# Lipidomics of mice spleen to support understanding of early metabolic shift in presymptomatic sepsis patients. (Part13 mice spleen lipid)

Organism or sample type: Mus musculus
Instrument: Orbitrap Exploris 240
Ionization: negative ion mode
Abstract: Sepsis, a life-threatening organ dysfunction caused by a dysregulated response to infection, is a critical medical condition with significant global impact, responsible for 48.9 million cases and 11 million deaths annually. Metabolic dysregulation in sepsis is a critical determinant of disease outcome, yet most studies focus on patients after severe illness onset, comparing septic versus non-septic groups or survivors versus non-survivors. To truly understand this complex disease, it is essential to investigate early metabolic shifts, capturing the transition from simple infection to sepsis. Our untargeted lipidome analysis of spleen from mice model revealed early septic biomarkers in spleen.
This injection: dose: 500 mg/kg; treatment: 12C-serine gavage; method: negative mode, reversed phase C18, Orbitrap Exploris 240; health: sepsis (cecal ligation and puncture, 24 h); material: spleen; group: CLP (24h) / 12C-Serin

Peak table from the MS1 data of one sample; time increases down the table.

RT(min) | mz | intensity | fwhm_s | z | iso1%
3.36 | 707.076 | 1.7e5 | 3 | 1 | 61
3.36 | 504.135 | 1.4e5 | 9 | - | -
3.36 | 492.109 | 1.4e5 | 30 | - | -
3.37 | 795.963 | 2.9e5 | 3 | 1 | 71
3.42 | 630.007 | 3.9e5 | 3 | 1 | 52
3.42 | 640.036 | 3.0e5 | 4 | 1 | 52
3.42 | 341.049 | 2.3e5 | 23 | - | -
3.42 | 209.834 | 1.6e5 | 11 | - | -
3.44 | 621.111 | 6.5e5 | 4 | 1 | 44
3.45 | 734.020 | 4.5e5 | 3 | 1 | 56
3.46 | 593.121 | 5.1e5 | 4 | 1 | 41
3.46 | 699.107 | 1.9e5 | 5 | 1 | 70
3.46 | 796.008 | 1.9e5 | 4 | 1 | 71
3.46 | 203.074 | 1.8e5 | 4 | - | -
3.46 | 937.333 | 1.7e5 | 3 | - | -
3.46 | 700.021 | 1.6e5 | 3 | - | -
3.46 | 297.047 | 1.6e5 | 5 | - | -
3.47 | 1276.184 | 7.8e5 | 3 | 1 | 119
3.47 | 759.003 | 6.5e5 | 4 | 1 | 56
3.47 | 203.087 | 5.1e5 | 4 | - | -
3.47 | 769.033 | 3.6e5 | 4 | 1 | 58
3.47 | 589.070 | 2.5e5 | 4 | 1 | 53
3.47 | 701.025 | 2.3e5 | 4 | 1 | 57
3.47 | 795.088 | 2.2e5 | 4 | 1 | 51
3.47 | 639.127 | 2.1e5 | 4 | 1 | 60
3.47 | 771.110 | 2.1e5 | 4 | 1 | 61
3.47 | 683.135 | 2.0e5 | 4 | 1 | 53
3.47 | 773.971 | 2.0e5 | 3 | 1 | 45
3.47 | 711.070 | 1.6e5 | 7 | - | -
3.47 | 670.115 | 1.5e5 | 5 | - | -
3.47 | 824.041 | 1.5e5 | 5 | 1 | 83
3.47 | 770.107 | 1.5e5 | 4 | - | -
3.47 | 712.068 | 1.4e5 | 3 | - | -
3.47 | 771.975 | 1.3e5 | 4 | - | -
3.47 | 642.107 | 1.3e5 | 3 | - | -
3.48 | 814.012 | 2.2e5 | 4 | 1 | 61
3.48 | 641.105 | 1.4e5 | 3 | - | -
3.48 | 956.261 | 1.3e5 | 5 | 1 | 80
3.48 | 721.963 | 1.3e5 | 4 | 1 | 66
3.49 | 719.966 | 1.4e5 | 4 | - | -
3.50 | 204.974 | 1.2e5 | 28 | - | -
3.52 | 221.889 | 1.2e5 | 14 | - | -
3.53 | 671.099 | 6.4e5 | 4 | 1 | 65
3.53 | 741.062 | 6.3e5 | 4 | 1 | 64
3.53 | 759.987 | 5.9e5 | 4 | 1 | 63
3.53 | 785.092 | 5.1e5 | 4 | 1 | 67
3.53 | 707.076 | 4.4e5 | 4 | 1 | 68
3.53 | 795.963 | 3.3e5 | 3 | 1 | 61
3.53 | 770.016 | 1.9e5 | 3 | 1 | 76
3.53 | 799.959 | 1.6e5 | 3 | 1 | 44
3.53 | 717.104 | 1.5e5 | 4 | 1 | 61
3.55 | 303.939 | 1.2e5 | 21 | - | -
3.57 | 219.892 | 1.3e5 | 13 | - | -
3.58 | 681.078 | 5.4e5 | 3 | 1 | 49
3.58 | 689.974 | 3.0e5 | 3 | 1 | 50
3.58 | 700.002 | 2.8e5 | 3 | 1 | 60
3.58 | 745.050 | 1.3e5 | 7 | - | -
3.58 | 734.019 | 1.2e5 | 12 | - | -
3.59 | 207.837 | 4.2e5 | 15 | - | -
3.59 | 815.486 | 1.6e5 | 4 | 1 | 46
3.59 | 263.889 | 1.3e5 | 25 | - | -
3.62 | 621.111 | 3.2e5 | 4 | 1 | 44
3.62 | 630.007 | 2.2e5 | 3 | 1 | 43
3.62 | 640.036 | 1.7e5 | 4 | 1 | 52
3.66 | 205.840 | 4.2e5 | 26 | - | -
3.68 | 261.892 | 1.8e5 | 28 | - | -
3.70 | 791.487 | 3.1e5 | 4 | - | -
3.72 | 844.013 | 7.6e5 | 9 | 1 | 72
3.72 | 848.009 | 6.8e5 | 9 | 1 | 54
3.72 | 832.044 | 3.8e5 | 9 | - | -
3.72 | 806.043 | 3.6e5 | 8 | - | -
3.72 | 824.061 | 3.4e5 | 7 | 1 | 68
3.72 | 815.031 | 3.1e5 | 9 | - | -
3.73 | 870.047 | 5.7e5 | 8 | 1 | 52
3.73 | 849.123 | 4.6e5 | 6 | - | -
3.73 | 869.051 | 4.3e5 | 7 | - | -
3.73 | 812.101 | 4.3e5 | 5 | - | -
3.73 | 878.076 | 3.8e5 | 6 | 1 | 83
3.73 | 813.102 | 3.8e5 | 5 | - | -
3.73 | 538.411 | 2.8e5 | 3 | - | -
3.73 | 817.071 | 2.4e5 | 8 | - | -
3.73 | 521.081 | 2.0e5 | 3 | - | -
3.73 | 835.042 | 1.9e5 | 9 | - | -
3.74 | 746.167 | 8.9e5 | 6 | 1 | 58
3.74 | 754.178 | 7.1e5 | 4 | - | -
3.74 | 709.169 | 6.7e5 | 4 | 1 | 58
3.74 | 841.172 | 4.7e5 | 5 | 1 | 61
3.74 | 783.097 | 4.3e5 | 6 | 1 | 63
3.74 | 850.125 | 4.2e5 | 6 | 1 | 70
3.74 | 763.156 | 4.2e5 | 3 | 1 | 74
3.74 | 431.104 | 3.1e5 | 3 | - | -
3.74 | 805.138 | 2.7e5 | 5 | - | -
3.75 | 203.074 | 4.8e5 | 5 | - | -
3.75 | 867.128 | 4.2e5 | 6 | 1 | 44
3.75 | 201.071 | 3.8e5 | 4 | - | -
3.75 | 896.082 | 3.3e5 | 4 | 1 | 80
3.75 | 843.149 | 3.3e5 | 7 | - | -
3.75 | 773.068 | 3.2e5 | 5 | - | -
3.75 | 773.185 | 2.9e5 | 4 | - | -
3.75 | 791.175 | 2.5e5 | 5 | - | -
3.75 | 790.174 | 2.1e5 | 5 | - | -
3.75 | 433.103 | 2.1e5 | 4 | - | -
3.75 | 842.070 | 1.6e5 | 8 | - | -
3.76 | 445.084 | 3.7e5 | 5 | - | -
3.76 | 507.122 | 3.6e5 | 4 | - | -
3.76 | 834.041 | 3.2e5 | 8 | - | -
3.76 | 773.143 | 2.9e5 | 6 | 1 | 71
3.76 | 227.495 | 2.9e5 | 4 | - | -
3.76 | 771.147 | 2.7e5 | 6 | - | -
3.76 | 317.072 | 2.7e5 | 5 | - | -
3.76 | 814.100 | 2.6e5 | 3 | - | -
3.76 | 391.091 | 2.4e5 | 5 | - | -
3.76 | 886.053 | 2.1e5 | 7 | - | -
3.76 | 854.046 | 1.8e5 | 8 | - | -
3.76 | 843.066 | 1.7e5 | 6 | - | -
3.78 | 447.063 | 1.0e6 | 5 | 1 | 38
3.78 | 357.013 | 7.0e5 | 4 | 1 | 33
3.78 | 804.138 | 6.9e5 | 7 | - | -
3.78 | 797.165 | 2.6e5 | 5 | - | -
3.79 | 846.011 | 9.9e5 | 9 | 1 | 64
3.79 | 823.062 | 6.4e5 | 9 | - | -
3.79 | 868.049 | 6.2e5 | 8 | - | -
3.79 | 647.129 | 4.0e5 | 3 | 1 | 33
3.79 | 816.071 | 3.1e5 | 8 | - | -
3.79 | 508.876 | 2.4e5 | 7 | - | -
3.79 | 1347.244 | 2.3e5 | 3 | 1 | 92
3.79 | 807.043 | 1.9e5 | 5 | - | -
3.80 | 443.247 | 8.2e5 | 6 | 1 | 38
3.80 | 669.120 | 6.9e5 | 4 | 1 | 50
3.80 | 645.130 | 5.5e5 | 4 | - | -
3.80 | 831.044 | 5.3e5 | 9 | - | -
3.80 | 646.130 | 3.9e5 | 3 | - | -
3.80 | 767.487 | 2.9e5 | 3 | 1 | 61
3.80 | 887.054 | 1.8e5 | 4 | - | -
3.80 | 841.071 | 1.7e5 | 4 | - | -
3.80 | 815.153 | 1.6e5 | 3 | - | -
3.80 | 1346.243 | 1.5e5 | 3 | - | -
3.81 | 754.075 | 6.4e5 | 4 | 1 | 68
3.81 | 833.042 | 4.4e5 | 9 | - | -
3.81 | 850.006 | 2.0e5 | 5 | - | -
3.81 | 1181.339 | 1.5e5 | 3 | - | -
3.82 | 734.018 | 4.8e5 | 4 | 1 | 56
3.82 | 588.169 | 2.1e5 | 6 | 1 | 52
3.83 | 578.141 | 6.5e5 | 6 | 1 | 38
3.83 | 568.112 | 6.0e5 | 5 | 1 | 43
3.83 | 559.216 | 5.3e5 | 6 | 1 | 41
3.88 | 784.068 | 7.8e5 | 4 | 1 | 61
3.88 | 774.039 | 7.6e5 | 4 | 1 | 66
3.88 | 755.115 | 6.9e5 | 4 | 1 | 61
3.89 | 721.127 | 3.2e5 | 3 | 1 | 70
3.89 | 748.145 | 2.3e5 | 4 | 1 | 62
3.89 | 341.049 | 2.0e5 | 13 | 1 | 18
3.91 | 804.014 | 1.3e5 | 7 | 1 | 63
3.92 | 205.840 | 4.2e5 | 12 | - | -
3.93 | 210.950 | 5.5e5 | 12 | - | -
3.93 | 215.868 | 3.5e5 | 36 | - | -
3.93 | 299.002 | 2.5e5 | 12 | - | -
3.93 | 209.834 | 1.6e5 | 10 | - | -
3.93 | 492.109 | 1.5e5 | 10 | 1 | 32
3.93 | 218.817 | 1.3e5 | 6 | - | -
3.94 | 256.955 | 4.9e5 | 13 | - | -
3.94 | 207.837 | 4.4e5 | 11 | - | -
3.94 | 221.025 | 3.8e5 | 37 | - | -
3.94 | 493.242 | 3.2e5 | 12 | 1 | 31
3.94 | 217.866 | 2.3e5 | 35 | - | -
3.94 | 229.920 | 1.9e5 | 36 | - | -
3.95 | 783.113 | 2.9e5 | 5 | 1 | 55
3.95 | 231.917 | 1.4e5 | 35 | - | -
3.96 | 831.094 | 2.4e5 | 5 | 1 | 52
3.96 | 502.137 | 2.2e5 | 11 | - | -
3.96 | 261.892 | 2.1e5 | 11 | - | -
3.96 | 850.018 | 1.4e5 | 4 | 1 | 50
3.96 | 839.990 | 1.2e5 | 4 | 1 | 56
4.01 | 867.517 | 5.0e5 | 4 | 1 | 51
4.03 | 671.098 | 6.5e5 | 3 | 1 | 58
4.03 | 495.221 | 2.3e5 | 6 | 1 | 26
4.03 | 447.064 | 1.8e5 | 4 | 1 | 26
4.03 | 743.138 | 1.8e5 | 4 | - | -
4.03 | 445.238 | 1.7e5 | 5 | 1 | 28
4.03 | 315.075 | 1.4e5 | 5 | - | -
4.04 | 803.104 | 1.0e6 | 4 | 1 | 70
4.04 | 731.066 | 9.2e5 | 4 | 1 | 71
4.04 | 454.134 | 6.5e5 | 4 | 1 | 23
4.04 | 383.189 | 6.0e5 | 4 | 1 | 42
4.04 | 448.099 | 4.9e5 | 6 | 1 | 21
4.04 | 519.103 | 4.3e5 | 5 | 1 | 52
4.04 | 402.163 | 4.2e5 | 4 | 1 | 27
4.04 | 221.889 | 3.0e5 | 7 | - | -
4.04 | 504.116 | 2.8e5 | 5 | 1 | 39
4.04 | 849.110 | 2.7e5 | 4 | 1 | 74
4.04 | 421.226 | 2.7e5 | 5 | 1 | 21
4.04 | 387.097 | 2.4e5 | 5 | - | -
4.04 | 468.186 | 2.4e5 | 4 | 1 | 25
4.04 | 283.264 | 1.8e5 | 5 | - | -
4.04 | 464.163 | 1.7e5 | 3 | 1 | 20
4.04 | 744.138 | 1.6e5 | 5 | - | -
4.04 | 650.458 | 1.4e5 | 4 | 1 | 58
4.04 | 428.187 | 1.4e5 | 5 | - | -
4.04 | 745.137 | 1.4e5 | 4 | - | -
4.04 | 491.359 | 1.3e5 | 5 | 1 | 35
4.04 | 692.400 | 1.3e5 | 3 | - | -
4.04 | 474.192 | 1.3e5 | 4 | - | -
4.04 | 294.885 | 1.3e5 | 55 | - | -
4.04 | 507.120 | 1.3e5 | 10 | - | -
4.05 | 641.107 | 8.6e5 | 4 | 1 | 55
4.05 | 505.051 | 8.0e5 | 4 | 1 | 42
4.05 | 667.141 | 5.0e5 | 5 | 1 | 56
4.05 | 685.151 | 4.9e5 | 6 | 1 | 66
4.05 | 412.192 | 4.0e5 | 6 | 1 | 27
4.05 | 821.115 | 2.9e5 | 4 | 1 | 66
4.05 | 219.892 | 2.8e5 | 7 | - | -
4.05 | 442.110 | 1.2e5 | 5 | - | -
4.06 | 721.126 | 7.7e5 | 5 | 1 | 55
4.06 | 748.147 | 4.4e5 | 5 | 1 | 65
4.06 | 885.489 | 2.1e5 | 5 | 1 | 57
4.07 | 784.068 | 3.4e5 | 6 | 1 | 69
4.08 | 731.154 | 3.4e5 | 3 | 1 | 65
4.08 | 774.039 | 2.4e5 | 5 | 1 | 72
4.08 | 755.115 | 2.1e5 | 5 | 1 | 57
4.08 | 645.130 | 1.3e5 | 13 | - | -
4.10 | 655.159 | 9.8e5 | 6 | 1 | 63
4.10 | 229.874 | 1.6e5 | 35 | - | -
4.10 | 512.166 | 1.2e5 | 17 | - | -
4.11 | 510.197 | 6.9e5 | 5 | 1 | 29
4.11 | 521.082 | 4.9e5 | 4 | - | -
4.11 | 445.085 | 1.9e5 | 10 | 1 | 39
4.12 | 223.028 | 8.9e5 | 10 | - | -
4.12 | 431.032 | 8.4e5 | 4 | 1 | 39
4.12 | 219.845 | 6.9e5 | 40 | - | -
4.12 | 546.174 | 6.9e5 | 4 | 1 | 24
4.12 | 828.095 | 6.7e5 | 5 | 1 | 70
4.12 | 810.033 | 6.1e5 | 6 | 1 | 51
4.12 | 297.047 | 6.0e5 | 5 | - | -
4.12 | 593.122 | 3.7e5 | 4 | 1 | 61
4.12 | 604.461 | 3.4e5 | 5 | 1 | 34
4.12 | 522.082 | 2.8e5 | 3 | - | -
4.12 | 461.116 | 2.6e5 | 6 | 1 | 48
4.12 | 523.081 | 1.9e5 | 3 | 1 | 38
4.12 | 550.168 | 1.9e5 | 5 | 1 | 29
4.12 | 721.145 | 1.6e5 | 3 | - | -
4.13 | 808.035 | 5.2e5 | 6 | 1 | 71
4.13 | 669.118 | 1.7e5 | 3 | 1 | 67
4.15 | 745.117 | 5.7e5 | 3 | 1 | 71
4.15 | 655.068 | 2.0e5 | 3 | 1 | 54
4.15 | 667.194 | 1.6e5 | 4 | 1 | 64
4.16 | 768.109 | 4.4e5 | 5 | 1 | 58
4.16 | 711.161 | 2.5e5 | 4 | 1 | 53
4.16 | 859.110 | 1.7e5 | 5 | 1 | 61
4.16 | 800.033 | 1.7e5 | 4 | 1 | 46
4.16 | 772.134 | 1.6e5 | 4 | 1 | 60
4.16 | 756.081 | 1.5e5 | 4 | - | -
4.16 | 798.034 | 1.4e5 | 5 | 1 | 59
4.16 | 781.092 | 1.3e5 | 3 | 1 | 63
4.17 | 752.047 | 7.8e5 | 4 | 1 | 38
4.17 | 742.018 | 2.7e5 | 4 | 1 | 42
4.17 | 1292.262 | 1.4e5 | 3 | 1 | 71
4.17 | 771.058 | 1.3e5 | 5 | 1 | 66
4.18 | 738.022 | 4.5e5 | 4 | 1 | 44
4.18 | 744.048 | 3.3e5 | 7 | 1 | 61
4.18 | 725.121 | 3.0e5 | 7 | 1 | 60
4.19 | 803.104 | 2.6e5 | 4 | 1 | 80
4.19 | 734.018 | 1.8e5 | 7 | 1 | 52
4.19 | 743.486 | 1.2e5 | 5 | 1 | 62
4.23 | 235.926 | 7.4e5 | 3 | - | -
4.23 | 249.978 | 6.7e5 | 3 | 1 | 7
4.23 | 352.853 | 5.8e5 | 3 | - | -
4.23 | 843.517 | 3.9e5 | 5 | 1 | 53
4.23 | 239.949 | 3.0e5 | 3 | - | -
4.23 | 225.897 | 2.8e5 | 19 | - | -
4.23 | 231.931 | 2.2e5 | 3 | - | -
4.23 | 212.911 | 1.3e5 | 5 | - | -
4.23 | 829.095 | 1.3e5 | 6 | - | -
4.23 | 205.988 | 1.3e5 | 3 | - | -
4.29 | 221.842 | 4.7e5 | 41 | - | -
4.29 | 861.489 | 2.3e5 | 5 | 1 | 49
4.29 | 923.460 | 1.4e5 | 5 | 1 | 47
4.30 | 255.822 | 1.9e5 | 40 | - | -
4.31 | 834.005 | 2.8e5 | 4 | 1 | 69
4.31 | 859.112 | 2.1e5 | 3 | 1 | 46
4.31 | 815.082 | 1.9e5 | 4 | 1 | 66
4.31 | 261.892 | 1.9e5 | 39 | - | -
4.31 | 844.035 | 1.6e5 | 4 | 1 | 85
4.31 | 492.109 | 1.4e5 | 21 | 1 | 29
4.32 | 257.819 | 2.2e5 | 39 | - | -
4.34 | 799.133 | 4.1e5 | 9 | - | -
4.34 | 867.517 | 3.0e5 | 5 | 1 | 56
4.34 | 798.127 | 2.8e5 | 8 | - | -
4.34 | 878.139 | 2.1e5 | 3 | - | -
4.34 | 844.521 | 1.5e5 | 5 | - | -
4.35 | 574.451 | 1.9e5 | 5 | 1 | 45
4.35 | 854.497 | 1.5e5 | 5 | 1 | 64
4.37 | 924.037 | 8.7e5 | 7 | 1 | 73
4.37 | 789.144 | 4.0e5 | 8 | 1 | 71
4.37 | 934.066 | 2.3e5 | 5 | 1 | 59
4.37 | 909.111 | 2.1e5 | 7 | 1 | 40
4.37 | 849.111 | 1.8e5 | 5 | 1 | 66
4.37 | 779.115 | 1.6e5 | 7 | 1 | 61
4.38 | 819.517 | 6.3e5 | 5 | 1 | 52
4.38 | 938.090 | 2.7e5 | 7 | 1 | 77
4.38 | 731.066 | 1.7e5 | 5 | 1 | 61
4.38 | 461.116 | 1.5e5 | 8 | 1 | 46
4.39 | 965.992 | 1.3e5 | 6 | 1 | 76
4.40 | 905.978 | 6.3e5 | 5 | 1 | 66
4.40 | 903.979 | 4.3e5 | 6 | 1 | 69
4.40 | 879.120 | 1.8e5 | 3 | - | -
4.40 | 869.009 | 1.4e5 | 7 | 1 | 68
4.41 | 803.105 | 7.8e5 | 7 | 1 | 75
4.41 | 800.140 | 2.6e5 | 5 | - | -
4.41 | 930.063 | 1.8e5 | 7 | 1 | 73
4.41 | 912.013 | 1.4e5 | 5 | 1 | 60
4.41 | 857.130 | 1.3e5 | 4 | 1 | 56
4.41 | 781.115 | 1.3e5 | 7 | - | -
4.42 | 875.142 | 8.0e5 | 10 | 1 | 72
4.42 | 886.013 | 2.2e5 | 5 | 1 | 59
4.42 | 203.074 | 1.3e5 | 11 | - | -
4.43 | 202.079 | 9.1e5 | 11 | 1 | 13
4.43 | 860.066 | 7.9e5 | 9 | 1 | 67
4.43 | 797.126 | 4.3e5 | 10 | - | -
4.43 | 824.145 | 3.2e5 | 9 | 1 | 60
4.43 | 888.011 | 3.0e5 | 6 | 1 | 50
4.43 | 717.104 | 1.5e5 | 10 | - | -
4.44 | 203.087 | 2.7e5 | 11 | - | -
4.44 | 837.489 | 2.5e5 | 5 | 1 | 55
4.44 | 718.994 | 2.0e5 | 5 | 1 | 71
4.44 | 746.025 | 1.7e5 | 5 | - | -
4.45 | 784.049 | 1.0e6 | 5 | 1 | 62
4.45 | 788.074 | 8.0e5 | 5 | 1 | 73
4.45 | 824.003 | 6.4e5 | 5 | 1 | 56
4.45 | 815.972 | 5.0e5 | 5 | 1 | 57
4.45 | 780.045 | 4.8e5 | 5 | 1 | 55
4.45 | 593.122 | 4.5e5 | 5 | 1 | 55
4.45 | 769.148 | 3.6e5 | 5 | 1 | 53
4.45 | 1188.252 | 3.2e5 | 3 | 1 | 100
4.45 | 761.997 | 3.0e5 | 6 | 1 | 64
4.45 | 1099.199 | 2.7e5 | 3 | 1 | 91
4.45 | 1187.250 | 2.6e5 | 3 | - | -
4.45 | 683.135 | 2.6e5 | 5 | 1 | 59
4.45 | 722.050 | 2.3e5 | 4 | 1 | 73
4.45 | 834.033 | 2.3e5 | 5 | 1 | 48
4.45 | 1097.200 | 2.3e5 | 3 | 1 | 105
4.45 | 772.025 | 2.2e5 | 5 | 1 | 53
4.45 | 729.024 | 1.5e5 | 5 | - | -
4.45 | 731.022 | 1.3e5 | 5 | 1 | 52
4.46 | 753.964 | 1.0e6 | 5 | 1 | 65
4.46 | 639.128 | 4.5e5 | 5 | 1 | 58
4.46 | 813.975 | 4.3e5 | 5 | 1 | 72
4.46 | 695.130 | 4.2e5 | 5 | 1 | 61
4.46 | 798.099 | 3.2e5 | 4 | 1 | 51
4.46 | 953.121 | 2.5e5 | 4 | 1 | 85
4.46 | 786.998 | 2.5e5 | 5 | 1 | 66
4.46 | 778.050 | 2.0e5 | 5 | - | -
4.46 | 805.076 | 1.9e5 | 4 | 1 | 74
4.46 | 779.047 | 1.8e5 | 5 | - | -
4.47 | 706.023 | 3.6e5 | 5 | 1 | 31
4.47 | 714.054 | 2.8e5 | 5 | 1 | 49
4.49 | 704.026 | 2.8e5 | 5 | 1 | 59
4.51 | 618.477 | 1.9e5 | 5 | 1 | 42
4.52 | 346.177 | 3.7e5 | 5 | 1 | 21
4.57 | 789.144 | 1.5e5 | 5 | 1 | 65
4.58 | 843.517 | 2.6e5 | 5 | 1 | 53
4.60 | 819.518 | 2.6e5 | 5 | 1 | 51
4.61 | 341.049 | 2.2e5 | 36 | - | -
4.62 | 744.047 | 1.6e5 | 7 | 1 | 54
4.63 | 725.121 | 1.4e5 | 8 | 1 | 53
4.63 | 519.103 | 1.2e5 | 9 | 1 | 53
4.64 | 205.840 | 4.2e5 | 39 | - | -
4.64 | 848.058 | 3.4e5 | 6 | 1 | 79
4.64 | 858.087 | 2.9e5 | 7 | 1 | 77
4.64 | 829.134 | 2.3e5 | 7 | 1 | 71
4.64 | 579.070 | 1.4e5 | 7 | 1 | 49
4.65 | 669.119 | 1.4e5 | 7 | - | -
4.65 | 303.939 | 1.3e5 | 14 | - | -
4.69 | 869.533 | 5.0e5 | 6 | 1 | 58
4.69 | 881.518 | 3.0e5 | 5 | 1 | 50
4.71 | 695.129 | 1.8e5 | 2 | - | -
4.73 | 918.032 | 6.7e5 | 11 | 1 | 71
4.73 | 908.060 | 2.7e5 | 10 | - | -
4.73 | 881.061 | 2.5e5 | 3 | - | -
4.73 | 890.091 | 2.4e5 | 3 | - | -
4.73 | 960.072 | 2.1e5 | 2 | - | -
4.74 | 897.080 | 8.7e5 | 9 | - | -
4.74 | 942.067 | 7.1e5 | 9 | - | -
4.74 | 924.144 | 3.5e5 | 8 | - | -
4.75 | 871.183 | 6.6e5 | 7 | - | -
4.75 | 837.174 | 4.5e5 | 5 | 1 | 73
4.75 | 849.084 | 4.3e5 | 6 | 1 | 61
4.75 | 970.100 | 3.7e5 | 6 | - | -
4.75 | 783.188 | 3.4e5 | 5 | - | -
4.75 | 570.846 | 2.6e5 | 7 | - | -
4.75 | 505.123 | 1.8e5 | 5 | - | -
4.76 | 297.047 | 9.7e5 | 5 | - | -
4.76 | 203.074 | 6.3e5 | 5 | - | -
4.76 | 795.517 | 5.5e5 | 5 | - | -
4.76 | 900.121 | 2.2e5 | 7 | - | -
4.76 | 847.206 | 2.1e5 | 5 | - | -
4.76 | 889.172 | 1.9e5 | 8 | - | -
4.77 | 886.116 | 7.0e5 | 3 | - | -
4.77 | 828.196 | 6.7e5 | 5 | - | -
4.77 | 887.114 | 6.5e5 | 3 | 1 | 72
4.77 | 857.115 | 6.1e5 | 4 | 1 | 77
